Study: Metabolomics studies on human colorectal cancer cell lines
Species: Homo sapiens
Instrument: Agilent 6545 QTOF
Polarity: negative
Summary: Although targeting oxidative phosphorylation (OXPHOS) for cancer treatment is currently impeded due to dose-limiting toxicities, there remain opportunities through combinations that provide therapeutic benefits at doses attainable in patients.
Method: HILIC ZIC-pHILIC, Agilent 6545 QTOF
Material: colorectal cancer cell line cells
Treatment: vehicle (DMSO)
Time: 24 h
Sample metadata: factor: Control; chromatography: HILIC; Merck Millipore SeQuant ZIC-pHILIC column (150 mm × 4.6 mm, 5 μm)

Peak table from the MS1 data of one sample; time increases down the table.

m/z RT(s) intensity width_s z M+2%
476.839 1742 3.9e3 13 - -
439.898 1742 3.9e3 7 - -
340.201 1742 3.6e3 11 - -
239.158 1742 2.2e3 14 - -
485.133 1743 7.6e3 22 - -
499.149 1743 7.2e3 24 1 24
344.062 1743 5.4e3 31 - -
257.927 1743 3.6e3 5 - -
674.811 1743 2.1e3 5 - -
293.198 1744 2.6e3 4 - -
665.830 1744 2.3e3 7 - -
313.170 1744 2.1e3 5 - -
376.031 1744 2.8e3 18 - -
480.969 1744 2.5e3 24 - -
100.946 1744 2.2e3 9 - -
132.938 1744 2.2e3 9 - -
199.953 1744 2.1e3 7 - -
604.044 1745 3.2e3 13 - -
302.948 1745 2.2e3 17 - -
121.043 1746 3.9e3 55 - -
560.901 1746 2.8e3 5 - -
312.192 1746 2.8e3 36 - -
634.071 1746 2.6e3 12 - -
254.001 1746 2.7e3 5 - -
240.998 1746 2.5e3 26 - -
494.995 1748 4.2e3 5 - -
379.933 1749 2.3e3 6 - -
437.111 1749 2.2e3 4 - -
535.078 1749 2.1e3 14 - -
347.124 1750 2.8e3 28 - -
209.009 1750 2.6e3 45 - -
208.042 1752 5.9e3 100 - -
335.037 1752 3.9e3 38 - -
451.102 1752 2.4e3 5 - -
265.167 1753 2.1e3 9 - -
283.285 1754 2.3e3 9 - -
294.983 1756 2.6e3 13 - -
494.994 1758 4.0e3 5 - -
250.993 1758 3.0e3 6 - -
499.173 1758 2.6e3 6 - -
254.015 1759 3.0e3 9 - -
250.976 1760 4.8e3 34 - -
474.843 1760 2.5e3 5 - -
527.067 1760 4.8e3 7 - -
265.151 1760 3.5e3 4 - -
269.013 1761 2.8e3 29 - -
288.995 1761 2.3e3 33 - -
444.996 1762 4.4e3 12 - -
267.160 1762 3.3e3 16 - -
208.025 1763 1.1e4 105 - -
166.054 1763 4.8e3 196 - -
380.997 1763 3.2e3 20 - -
259.921 1764 2.8e3 43 - -
166.070 1764 2.2e3 56 - -
499.173 1765 3.1e3 3 - -
326.051 1765 3.1e3 32 - -
235.007 1765 3.1e3 45 - -
328.945 1765 3.0e3 56 - -
155.989 1765 9.1e3 61 - -
605.017 1765 2.5e3 16 - -
373.103 1765 2.3e3 16 - -
223.188 1765 2.2e3 11 - -
486.134 1766 2.5e3 12 - -
395.866 1766 2.5e3 5 - -
442.870 1766 2.2e3 7 - -
260.919 1766 2.1e3 7 - -
297.173 1767 5.6e3 59 - -
396.887 1767 3.3e3 8 - -
280.902 1767 2.3e3 8 - -
327.183 1767 2.3e3 16 - -
543.849 1767 2.2e3 12 - -
626.113 1767 2.2e3 17 - -
630.013 1767 2.1e3 35 - -
247.455 1767 7.9e3 9 - -
339.221 1767 7.7e3 55 1 -
292.893 1767 4.7e3 9 - -
414.877 1767 4.7e3 9 - -
474.841 1767 4.1e3 6 - -
528.067 1767 4.0e3 5 - -
437.089 1767 3.8e3 66 - -
604.042 1767 3.7e3 6 - -
232.943 1767 3.3e3 15 - -
726.105 1767 3.0e3 30 - -
376.029 1767 2.7e3 11 - -
259.923 1767 2.5e3 7 - -
171.012 1767 2.4e3 13 - -
606.855 1767 2.4e3 16 - -
439.897 1767 2.3e3 7 - -
310.907 1767 2.3e3 8 - -
485.877 1767 2.2e3 13 - -
173.958 1767 2.2e3 11 - -
139.999 1767 2.2e3 9 - -
474.866 1767 2.2e3 4 - -
836.155 1767 2.1e3 28 - -
397.084 1768 6.1e3 32 - -
518.849 1768 5.9e3 13 - -
189.033 1768 4.9e3 58 - -
257.925 1768 4.2e3 18 - -
364.893 1768 3.6e3 19 - -
326.207 1768 3.0e3 44 - -
254.018 1768 2.8e3 5 - -
335.923 1768 2.8e3 17 - -
397.865 1768 2.7e3 10 - -
854.166 1768 2.3e3 32 - -
622.820 1768 2.2e3 10 - -
1170.977 1769 1.1e4 131 - -
328.924 1769 6.3e3 96 - -
156.004 1769 4.7e3 53 - -
265.149 1769 4.3e3 60 - -
472.944 1769 3.5e3 32 - -
137.941 1769 3.1e3 10 - -
617.104 1769 2.5e3 32 - -
239.158 1769 2.4e3 34 - -
666.826 1769 2.3e3 13 - -
471.117 1769 2.3e3 15 - -
517.851 1769 2.3e3 7 - -
116.929 1769 2.4e3 53 - -
535.075 1769 2.4e3 18 - -
209.026 1770 2.2e3 9 - -
224.020 1771 2.8e3 68 - -
254.001 1771 2.7e3 8 - -
342.025 1771 3.6e3 59 - -
343.056 1771 2.9e3 11 - -
451.102 1771 2.5e3 41 - -
358.880 1773 2.7e3 45 - -
418.098 1773 4.5e3 5 - -
293.197 1773 2.5e3 30 - -
240.014 1777 2.4e3 9 - -
440.897 1778 2.1e3 14 - -
265.168 1779 2.3e3 7 - -
376.031 1779 2.8e3 14 - -
430.995 1779 2.3e3 16 - -
79.969 1781 2.2e3 9 - -
634.103 1782 2.7e3 5 - -
262.989 1783 2.4e3 42 - -
485.159 1784 2.2e3 9 - -
326.031 1785 5.1e3 52 - -
269.013 1785 2.7e3 31 - -
644.960 1785 4.2e3 99 - -
338.994 1786 2.7e3 12 - -
95.993 1787 2.4e3 14 - -
298.913 1787 2.5e3 58 - -
90.010 1788 8.8e3 118 - -
436.110 1788 7.1e3 15 - -
670.122 1788 2.5e3 8 - -
394.998 1790 8.2e3 36 - -
560.900 1790 5.2e3 11 - -
295.003 1790 2.1e3 19 - -
240.014 1790 2.1e3 21 - -
265.167 1790 2.3e3 10 - -
526.067 1791 8.5e3 27 - -
66.010 1791 2.1e3 24 - -
444.997 1792 7.3e3 7 - -
250.994 1792 2.3e3 7 - -
545.968 1792 2.2e3 20 - -
418.099 1793 5.8e3 5 - -
244.985 1793 3.8e3 5 - -
280.903 1793 2.5e3 41 - -
373.104 1794 2.9e3 18 - -
326.209 1794 2.5e3 20 - -
93.035 1794 2.2e3 9 - -
527.068 1794 2.8e3 7 - -
342.046 1794 2.2e3 10 - -
245.004 1794 2.1e3 11 - -
644.987 1796 2.2e3 15 - -
397.083 1797 3.9e3 7 - -
257.925 1797 2.8e3 7 - -
308.150 1797 2.4e3 26 - -
744.954 1798 5.0e3 119 - -
538.986 1798 2.3e3 12 - -
172.973 1798 3.0e3 7 - -
189.032 1799 3.3e3 18 - -
254.021 1800 2.5e3 4 - -
634.104 1800 2.4e3 5 - -
418.099 1800 6.6e3 5 - -
331.001 1800 6.2e3 14 - -
254.001 1801 2.8e3 20 - -
1171.979 1801 2.6e3 133 - -
355.079 1801 2.1e3 16 - -
498.978 1802 7.5e3 10 - -
694.958 1804 4.4e3 131 - -
239.159 1804 2.3e3 43 - -
331.001 1805 6.4e3 5 - -
594.989 1805 3.6e3 11 - -
326.051 1805 3.2e3 22 - -
379.924 1805 2.3e3 7 - -
787.182 1806 5.1e3 87 1 -
617.091 1806 2.1e3 6 - -
247.454 1806 5.8e3 7 - -
391.116 1806 2.5e3 19 - -
508.062 1806 2.2e3 7 - -
189.034 1807 3.5e3 3 - -
86.000 1808 1.0e4 87 - -
254.001 1808 2.6e3 8 - -
328.947 1808 2.4e3 19 - -
560.899 1808 5.6e3 7 - -
96.961 1808 2.2e3 5 - -
484.903 1810 2.1e3 5 - -
268.010 1811 7.4e3 121 - -
605.109 1811 3.3e3 89 - -
